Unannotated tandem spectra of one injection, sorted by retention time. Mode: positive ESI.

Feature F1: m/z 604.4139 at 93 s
Major (50-100%): [546.356]
Minor (0-15%): [184.073, 528.348]

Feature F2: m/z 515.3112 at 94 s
Major (50-100%): [515.312]
Minor (0-15%): [104.107, 118.921, 162.945, 184.073, 240.094, 286.939, 290.926, 295.193, 296.062, 313.274, 316.956, 419.191, 419.268, 431.186, 475.212, 478.260, 478.331, 479.332, 485.779, 486.284, 513.675]

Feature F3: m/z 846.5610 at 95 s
Major (50-100%): [518.322]
Minor (0-15%): [459.250]

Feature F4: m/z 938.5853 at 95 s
Major (50-100%): [518.319, 938.590]
Moderate (15-50%): [519.324]
Minor (0-15%): [104.108, 459.252, 460.258, 496.339, 774.486, 845.377, 845.416, 846.415, 926.506, 926.535]

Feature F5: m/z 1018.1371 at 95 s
Major (50-100%): [1018.136]
Minor (0-15%): [104.109, 184.074, 459.245, 478.332, 496.337, 496.361, 497.338, 497.360, 510.353, 518.310, 522.361, 770.454, 770.974, 941.468, 941.504, 955.503, 1013.656]

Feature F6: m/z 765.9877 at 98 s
Major (50-100%): [518.322]
Moderate (15-50%): [459.250, 765.987]
Minor (0-15%): [519.325]

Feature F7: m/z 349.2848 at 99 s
Major (50-100%): [349.283]
Moderate (15-50%): [59.063]
Minor (0-15%): [119.086, 149.027, 165.111, 266.182, 272.156, 296.921, 308.155, 331.963]

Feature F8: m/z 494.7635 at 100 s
Major (50-100%): [184.073, 431.184, 464.268, 478.338]
Moderate (15-50%): [104.110, 174.955, 192.959, 431.204, 434.221, 449.189, 473.267, 477.322]
Minor (0-15%): [118.920, 136.933, 432.172, 479.321, 479.341]

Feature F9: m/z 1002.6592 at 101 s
Major (50-100%): [1002.656]
Moderate (15-50%): [991.672]
Minor (0-15%): [459.251, 478.328, 496.341, 510.356, 518.322, 754.989, 992.674, 999.452]

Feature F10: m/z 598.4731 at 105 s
Major (50-100%): [497.346, 540.368, 598.478]
Moderate (15-50%): [184.072, 273.223, 291.230, 496.343, 511.357]
Minor (0-15%): [104.109, 147.115, 167.145, 255.211, 308.256, 435.244, 479.337, 499.346, 510.358, 522.344, 538.282, 580.327]

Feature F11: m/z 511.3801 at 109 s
Major (50-100%): [184.074]
Moderate (15-50%): [185.076, 493.349]
Minor (0-15%): [104.108, 125.000]

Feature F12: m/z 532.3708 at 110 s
Major (50-100%): [473.265]
Moderate (15-50%): [327.291]
Minor (0-15%): [104.108, 146.982]

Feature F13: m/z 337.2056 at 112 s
Major (50-100%): [319.192]
Minor (0-15%): [122.976, 153.023, 156.978, 170.994, 185.009, 225.043, 279.097, 302.293, 320.301, 337.209]

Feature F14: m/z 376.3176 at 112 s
Major (50-100%): [376.319]
Minor (0-15%): [252.986, 293.159, 334.167, 335.140, 335.173, 341.190, 341.299, 359.224, 359.313]

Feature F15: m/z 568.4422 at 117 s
Major (50-100%): [510.356]
Minor (0-15%): [184.073, 492.345]

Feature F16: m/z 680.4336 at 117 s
Major (50-100%): [184.073, 540.321]
Moderate (15-50%): [540.825, 622.411]
Minor (0-15%): [104.108, 262.080, 351.240, 433.215, 473.254, 497.298, 515.326, 517.237, 543.440, 548.288, 591.194, 620.284, 620.302, 620.332, 622.368, 663.433]

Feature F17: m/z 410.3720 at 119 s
Major (50-100%): [410.376]
Moderate (15-50%): [59.064]
Minor (0-15%): [100.111, 132.136, 309.208, 369.199, 375.260, 393.272, 393.299, 393.319, 401.766]

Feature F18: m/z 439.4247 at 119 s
Major (50-100%): [88.113, 319.196, 439.426]
Moderate (15-50%): [376.323, 422.372]
Minor (0-15%): [59.061, 59.068, 100.112, 239.149, 267.283, 267.297, 285.293, 352.328, 379.207, 379.238, 403.360, 421.283]

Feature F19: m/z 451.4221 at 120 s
Major (50-100%): [352.324]
Moderate (15-50%): [100.113, 335.306]
Minor (0-15%): [83.085, 327.961]

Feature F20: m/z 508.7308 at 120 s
Major (50-100%): [88.116]

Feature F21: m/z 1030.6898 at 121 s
Major (50-100%): [1030.691]
Minor (0-15%): [104.106, 184.075, 473.270, 492.336, 492.357, 510.355, 511.354, 520.323, 524.382, 532.338, 533.331, 683.376, 776.017, 938.556, 1019.709, 1020.708]

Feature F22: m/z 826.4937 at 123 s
Major (50-100%): [532.339, 809.296]
Minor (0-15%): [473.258, 533.338, 611.295, 691.230, 723.414, 731.268, 795.506]

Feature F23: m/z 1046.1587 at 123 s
Major (50-100%): [510.359, 532.339]
Moderate (15-50%): [104.109, 492.355, 524.339, 533.345, 534.344, 535.353, 983.526, 984.115]
Minor (0-15%): [184.072, 510.387, 518.331, 583.331, 791.528]

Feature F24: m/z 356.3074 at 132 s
Major (50-100%): [264.240, 296.199, 338.276]
Moderate (15-50%): [246.229, 295.193]
Minor (0-15%): [67.056, 81.071, 95.088, 96.089, 121.103, 123.113, 138.133, 152.149, 162.134, 164.150, 176.148, 245.222, 263.235]

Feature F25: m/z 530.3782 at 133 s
Major (50-100%): [530.380]
Moderate (15-50%): [471.306]
Minor (0-15%): [274.276, 341.306, 347.314]

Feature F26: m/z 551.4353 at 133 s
Major (50-100%): [295.195, 551.433]

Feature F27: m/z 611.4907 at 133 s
Major (50-100%): [295.195, 551.437]
Moderate (15-50%): [524.371]
Minor (0-15%): [184.074, 355.213]

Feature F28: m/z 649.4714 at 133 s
Major (50-100%): [319.195, 649.471]
Moderate (15-50%): [393.230]

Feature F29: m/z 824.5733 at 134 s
Major (50-100%): [546.352, 824.577]
Minor (0-15%): [465.238, 487.281]

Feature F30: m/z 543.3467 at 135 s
Major (50-100%): [543.345]
Minor (0-15%): [104.109, 124.999, 162.946, 181.018, 240.087, 240.105, 260.918, 267.267, 285.298, 286.954, 295.187, 316.945, 341.303, 373.188, 459.219, 484.257, 506.271, 506.299, 506.362, 513.807, 526.402]

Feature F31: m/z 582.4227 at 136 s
Major (50-100%): [524.371]
Moderate (15-50%): [184.073]
Minor (0-15%): [506.361, 582.423]

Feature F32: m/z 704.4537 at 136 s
Major (50-100%): [704.451]
Minor (0-15%): [86.097, 184.067, 184.075, 185.074, 244.955, 262.071, 262.087, 304.035, 377.266, 378.267, 477.769, 541.205, 541.227, 546.336, 546.350, 562.321, 644.294, 644.321, 644.419, 645.286, 645.360]

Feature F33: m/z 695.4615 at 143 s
Major (50-100%): [554.337]
Moderate (15-50%): [554.838, 695.464]
Minor (0-15%): [104.108, 262.082, 506.293, 562.317, 580.539, 605.200, 661.230, 664.265]

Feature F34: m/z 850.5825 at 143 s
Major (50-100%): [546.355, 850.585]
Minor (0-15%): [465.239, 487.279, 568.341]

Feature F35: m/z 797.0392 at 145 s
Major (50-100%): [524.369, 546.352]
Moderate (15-50%): [487.282, 797.039]
Minor (0-15%): [184.073, 506.357, 525.375, 547.353]

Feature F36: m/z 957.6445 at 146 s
Major (50-100%): [957.646]
Moderate (15-50%): [546.351, 816.519]
Minor (0-15%): [104.107, 487.277, 488.283, 524.363, 547.352, 547.375, 816.001, 817.005, 817.026, 901.458]

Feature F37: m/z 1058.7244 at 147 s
Major (50-100%): [1058.717]
Moderate (15-50%): [1047.735]
Minor (0-15%): [524.371, 538.391, 546.353, 797.042, 1048.733]

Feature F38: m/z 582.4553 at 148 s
Major (50-100%): [524.371]
Minor (0-15%): [184.073, 506.360]

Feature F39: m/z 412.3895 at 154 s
Major (50-100%): [412.391]
Moderate (15-50%): [59.063]
Minor (0-15%): [88.113, 100.114, 311.177, 353.266, 377.338, 377.351, 395.345]

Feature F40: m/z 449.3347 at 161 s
Major (50-100%): [59.064]
Moderate (15-50%): [119.087, 389.331, 389.353, 391.210, 431.336]
Minor (0-15%): [151.005, 268.978, 298.275, 331.252, 333.290, 348.184, 348.209, 348.231, 363.314, 366.198, 366.217, 380.298, 389.238, 389.254, 389.277, 432.207]

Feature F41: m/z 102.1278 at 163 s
Major (50-100%): [102.129]
Moderate (15-50%): [60.047, 60.084]

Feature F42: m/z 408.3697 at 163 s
Major (50-100%): [149.024, 391.285, 391.340]
Moderate (15-50%): [167.034, 348.230]
Minor (0-15%): [133.089, 195.119, 279.151, 279.165]

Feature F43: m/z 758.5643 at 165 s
Major (50-100%): [758.567]
Moderate (15-50%): [184.073]

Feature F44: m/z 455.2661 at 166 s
Major (50-100%): [321.209, 455.269]
Moderate (15-50%): [395.247]

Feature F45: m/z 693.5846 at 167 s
Major (50-100%): [363.308]
Moderate (15-50%): [337.292, 693.580]
Minor (0-15%): [184.075, 185.076, 321.219, 335.135, 337.117, 379.284, 675.447]

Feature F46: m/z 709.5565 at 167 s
Major (50-100%): [353.265, 379.280]
Moderate (15-50%): [709.552]
Minor (0-15%): [691.361, 692.441, 692.472]

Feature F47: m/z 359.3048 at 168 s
Major (50-100%): [342.097, 359.301]
Moderate (15-50%): [267.261, 341.293]
Minor (0-15%): [59.063, 79.052, 81.075, 88.114, 95.089, 135.114, 168.084, 230.050, 238.935, 247.245, 248.240, 249.257, 257.971, 266.259, 269.153, 342.069, 342.129, 342.305]

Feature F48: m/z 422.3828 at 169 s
Major (50-100%): [319.286, 422.382]
Moderate (15-50%): [405.361]
Minor (0-15%): [57.078, 89.061, 133.085, 151.097, 321.208]

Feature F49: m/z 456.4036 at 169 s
Major (50-100%): [322.214]
Moderate (15-50%): [100.114, 321.210, 396.253, 456.408]
Minor (0-15%): [295.192, 344.943, 358.956, 395.257]

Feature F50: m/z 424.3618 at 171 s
Major (50-100%): [239.148, 315.265, 407.321]
Moderate (15-50%): [89.061, 133.084, 321.276, 323.221, 407.358]
Minor (0-15%): [173.135, 177.110, 184.079, 185.135, 208.167, 217.200]

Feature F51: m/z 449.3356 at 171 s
Major (50-100%): [449.336]
Moderate (15-50%): [59.064]
Minor (0-15%): [366.225, 389.297, 389.324]

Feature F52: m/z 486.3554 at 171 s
Major (50-100%): [88.116, 100.114, 327.231, 451.348]
Moderate (15-50%): [83.083, 88.108]
Minor (0-15%): [101.119]

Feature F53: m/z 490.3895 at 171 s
Major (50-100%): [100.113, 490.384]
Moderate (15-50%): [429.279, 447.284]
Minor (0-15%): [55.058, 83.090, 88.113, 149.028, 275.191, 367.337, 391.275]

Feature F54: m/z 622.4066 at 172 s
Major (50-100%): [622.403]
Moderate (15-50%): [184.073]
Minor (0-15%): [562.206]

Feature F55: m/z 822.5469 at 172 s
Major (50-100%): [822.544]
Moderate (15-50%): [184.074]
Minor (0-15%): [700.452, 702.456, 734.450, 762.441, 770.533, 770.571, 786.537, 788.543, 804.533]

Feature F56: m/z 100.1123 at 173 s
Major (50-100%): [55.057, 83.087, 100.114]
Minor (0-15%): [53.042]

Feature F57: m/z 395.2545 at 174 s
Major (50-100%): [395.255]
Moderate (15-50%): [321.210]
Minor (0-15%): [88.114, 274.941, 335.216, 335.238, 335.306]

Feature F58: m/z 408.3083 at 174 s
Major (50-100%): [250.178, 408.308]
Moderate (15-50%): [149.024, 221.174, 266.171, 362.303, 406.294]
Minor (0-15%): [81.020, 94.026, 164.111, 167.038, 178.117, 192.135, 206.149, 220.169, 222.178, 248.160, 249.172, 391.287]

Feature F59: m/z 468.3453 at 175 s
Major (50-100%): [468.343]
Moderate (15-50%): [283.176, 425.300, 450.340]
Minor (0-15%): [57.072, 62.067, 71.086, 89.065, 89.069, 100.112, 133.085, 173.017, 177.114, 296.316, 314.320, 327.323, 423.394, 433.364, 450.324, 451.349, 451.377, 451.409]

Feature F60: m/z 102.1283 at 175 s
Major (50-100%): [102.130]
Moderate (15-50%): [60.047, 60.084]
Minor (0-15%): [58.069]

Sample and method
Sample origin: Mus musculus
Genotype: db/db
Enos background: +/+
Material: plasma
Health: diabetic
Project: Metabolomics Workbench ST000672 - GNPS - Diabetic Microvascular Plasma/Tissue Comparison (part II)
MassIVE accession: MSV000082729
